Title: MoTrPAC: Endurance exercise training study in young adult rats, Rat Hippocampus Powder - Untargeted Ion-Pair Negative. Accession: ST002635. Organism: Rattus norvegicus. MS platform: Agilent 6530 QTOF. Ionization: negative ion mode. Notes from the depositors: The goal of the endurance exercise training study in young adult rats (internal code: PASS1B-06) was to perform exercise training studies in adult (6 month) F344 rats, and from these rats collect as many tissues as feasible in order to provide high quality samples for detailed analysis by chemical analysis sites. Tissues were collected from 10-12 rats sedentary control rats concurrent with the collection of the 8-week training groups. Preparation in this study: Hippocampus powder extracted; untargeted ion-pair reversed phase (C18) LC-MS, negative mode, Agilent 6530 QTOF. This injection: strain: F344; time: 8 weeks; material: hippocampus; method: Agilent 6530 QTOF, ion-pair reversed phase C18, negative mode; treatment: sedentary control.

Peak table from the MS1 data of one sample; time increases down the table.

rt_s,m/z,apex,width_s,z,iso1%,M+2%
131,409.130,2.4e3,8,-,-,-
131,383.124,2.0e3,5,-,-,-
131,333.143,1.8e3,12,-,-,-
131,580.169,1.5e3,5,-,-,-
131,507.158,1.4e3,7,-,-,-
131,441.183,1.4e3,4,-,-,-
131,458.101,1.3e3,12,-,-,-
131,519.126,1.1e3,8,-,-,-
132,180.067,5.2e3,8,-,-,-
132,480.202,2.7e3,7,-,-,-
132,562.206,2.1e3,6,-,-,-
132,354.083,1.9e3,8,-,-,-
132,486.222,1.8e3,12,-,-,-
132,639.298,1.1e3,4,-,-,-
132,612.193,1.1e3,4,-,-,-
133,250.952,3.3e3,9,-,-,-
133,491.131,2.2e3,12,-,-,-
133,451.163,1.6e3,13,-,-,-
133,568.223,1.6e3,10,-,-,-
133,530.184,1.5e3,8,-,-,-
133,497.152,1.3e3,4,-,-,-
134,304.102,1.7e3,14,-,-,-
134,459.118,1.6e3,9,-,-,-
134,457.181,1.3e3,11,-,-,-
134,551.139,1.2e3,5,-,-,-
135,325.042,4.0e3,12,-,-,-
136,152.030,2.3e3,13,-,-,-
136,552.058,1.7e3,13,-,-,-
136,533.165,1.7e3,13,-,-,-
136,480.986,1.2e3,15,-,-,-
136,634.060,1.2e3,6,-,-,-
137,236.004,2.4e3,11,-,-,-
137,546.041,1.8e3,30,-,-,-
138,452.083,2.5e3,28,-,-,-
138,463.013,1.5e3,5,-,-,-
139,529.177,1.7e3,24,-,-,-
139,470.056,1.6e3,26,-,-,-
139,446.066,1.5e3,28,-,-,-
140,424.136,4.5e3,8,-,-,-
140,395.096,2.5e3,7,-,-,-
140,605.158,2.3e3,18,-,-,-
140,417.072,1.8e3,13,-,-,-
140,623.133,1.7e3,20,-,-,-
140,681.143,1.2e3,9,-,-,-
141,523.157,2.8e3,14,-,-,-
141,572.099,2.5e3,11,-,-,-
141,530.200,2.3e3,8,-,-,-
141,617.113,1.5e3,18,-,-,-
141,215.065,1.5e3,8,-,-,-
141,514.076,1.4e3,15,-,-,-
141,570.149,1.4e3,4,-,-,-
141,517.141,1.3e3,10,-,-,-
142,359.150,5.0e3,10,1,25,-
142,441.154,4.4e3,11,-,-,-
142,512.226,4.3e3,8,1,25,-
142,365.169,4.0e3,10,-,-,-
142,714.247,3.7e3,8,1,41,48
142,289.185,2.8e3,8,-,-,-
142,583.300,2.7e3,6,-,-,-
142,555.235,2.7e3,9,-,-,-
142,600.250,2.5e3,9,-,-,-
142,459.126,2.1e3,12,-,-,-
142,671.322,2.0e3,8,-,-,-
142,377.123,1.8e3,10,-,-,-
142,867.321,1.6e3,6,-,-,-
142,536.219,1.6e3,5,-,-,-
142,388.053,1.5e3,19,-,-,-
142,725.175,1.5e3,10,-,-,-
142,524.265,1.4e3,8,-,-,-
142,802.267,1.4e3,5,-,-,-
142,694.210,1.4e3,9,-,-,-
142,807.177,1.3e3,12,-,-,-
142,980.296,1.3e3,7,-,-,-
142,790.233,1.3e3,7,-,-,-
142,747.307,1.3e3,6,-,-,-
142,711.239,1.3e3,6,-,-,-
142,744.187,1.2e3,16,-,-,-
142,618.222,1.2e3,8,-,-,-
142,606.182,1.2e3,6,-,-,-
143,130.088,4.1e3,9,-,-,-
143,702.294,4.1e3,8,-,-,-
143,402.159,4.0e3,10,-,-,-
143,567.190,3.7e3,8,1,23,52
143,447.172,3.7e3,13,-,-,-
143,589.320,3.3e3,7,-,-,-
143,665.303,2.9e3,6,-,-,-
143,720.266,2.8e3,8,-,-,-
143,442.261,2.8e3,7,-,-,-
143,594.231,2.6e3,10,1,47,-
143,412.112,2.2e3,10,-,-,-
143,612.201,2.0e3,9,-,-,-
143,712.244,1.9e3,4,-,-,-
143,535.108,1.6e3,11,-,-,-
143,595.339,1.5e3,5,-,-,-
143,601.271,1.5e3,5,-,-,-
143,641.169,1.4e3,9,-,-,-
143,379.174,1.4e3,8,-,-,-
143,676.135,1.4e3,9,-,-,-
143,683.275,1.4e3,7,-,-,-
143,454.215,1.3e3,5,-,-,-
143,610.202,1.3e3,7,-,-,-
143,484.163,1.3e3,9,-,-,-
143,576.161,1.2e3,5,-,-,-
143,753.328,1.1e3,5,-,-,-
143,543.124,1.1e3,17,-,-,-
144,558.164,5.4e3,8,1,44,-
144,487.090,3.9e3,11,-,-,-
144,518.246,3.8e3,8,-,-,-
144,564.182,3.7e3,7,-,-,-
144,543.198,3.2e3,10,-,-,-
144,643.173,3.1e3,10,1,36,73
144,110.025,2.9e3,12,-,-,-
144,565.183,2.7e3,9,-,-,-
144,448.195,2.3e3,6,-,-,-
144,718.258,2.1e3,7,-,-,-
144,288.076,2.1e3,12,-,-,-
144,212.091,2.1e3,21,-,-,-
144,778.277,2.0e3,8,-,-,-
144,649.194,1.9e3,12,-,-,-
144,849.350,1.7e3,7,-,-,-
144,784.292,1.5e3,9,-,-,-
144,855.367,1.5e3,5,-,-,-
144,674.145,1.5e3,9,-,-,-
144,703.091,1.5e3,4,-,-,-
144,594.085,1.5e3,13,-,-,-
144,376.098,1.4e3,26,-,-,-
144,722.265,1.4e3,7,-,-,-
144,659.142,1.4e3,8,-,-,-
144,708.311,1.4e3,7,-,-,-
144,665.158,1.3e3,11,-,-,-
144,428.076,1.3e3,8,-,-,-
144,798.241,1.2e3,6,-,-,-
144,599.142,1.2e3,23,-,-,-
144,829.215,1.2e3,6,-,-,-
144,713.225,1.1e3,12,-,-,-
145,625.202,5.6e3,11,1,27,-
145,430.077,4.8e3,12,-,-,-
145,696.275,4.1e3,8,-,-,-
145,130.945,4.0e3,20,-,-,-
145,631.220,3.5e3,11,1,36,-
145,541.130,2.5e3,16,-,-,-
145,132.924,2.4e3,13,-,-,-
145,117.929,2.4e3,15,-,-,-
145,647.184,2.2e3,12,-,-,-
145,701.095,2.1e3,13,-,-,-
145,676.235,2.0e3,10,-,-,-
145,796.251,2.0e3,9,-,-,-
145,640.167,1.8e3,10,-,-,-
145,552.057,1.8e3,13,-,-,-
145,707.206,1.7e3,11,-,-,-
145,588.068,1.7e3,17,-,-,-
145,827.219,1.7e3,7,-,-,-
145,325.986,1.6e3,12,-,-,-
145,699.117,1.5e3,22,-,-,-
145,574.097,1.4e3,16,-,-,-
145,436.094,1.3e3,12,-,-,-
145,583.151,1.3e3,19,-,-,-
145,693.118,1.2e3,7,-,-,-
145,621.134,1.2e3,17,-,-,-
145,611.179,1.2e3,12,-,-,-
145,371.187,1.1e3,14,-,-,-
146,815.264,2.1e3,7,-,-,-
146,831.228,1.8e3,9,-,-,-
146,809.249,1.7e3,9,-,-,-
146,683.116,1.7e3,8,-,-,-
146,523.055,1.6e3,13,-,-,-
146,492.096,1.5e3,11,-,-,-
146,569.092,1.5e3,14,-,-,-
146,570.012,1.5e3,13,-,-,-
146,698.124,1.4e3,7,-,-,-
146,705.117,1.2e3,7,-,-,-
147,509.114,5.4e3,11,1,30,-
147,554.129,4.1e3,16,-,-,-
147,325.065,3.6e3,15,-,-,-
147,662.190,3.4e3,10,1,43,-
147,540.045,3.3e3,11,1,33,-
147,512.080,3.3e3,14,1,31,-
147,543.050,3.0e3,11,1,37,50
147,490.099,2.4e3,13,-,-,-
147,494.109,2.3e3,15,-,-,-
147,200.056,2.3e3,12,-,-,-
147,100.934,1.9e3,18,-,-,-
147,500.126,1.7e3,12,-,-,-
147,114.934,1.6e3,11,-,-,-
147,656.176,1.5e3,11,-,-,-
147,592.080,1.4e3,11,-,-,-
147,578.119,1.1e3,12,-,-,-
148,472.125,4.7e3,13,1,27,-
148,401.052,4.1e3,13,-,-,-
148,576.111,3.1e3,10,-,-,-
148,378.118,2.9e3,11,-,-,-
148,99.926,2.7e3,12,-,-,-
148,534.075,2.5e3,14,-,-,-
148,591.114,2.3e3,11,1,54,-
148,585.101,2.1e3,10,-,-,-
148,696.126,2.1e3,12,-,-,-
148,738.177,1.8e3,11,-,-,-
148,407.068,1.8e3,15,-,-,-
148,483.055,1.7e3,15,-,-,-
148,347.047,1.4e3,19,-,-,-
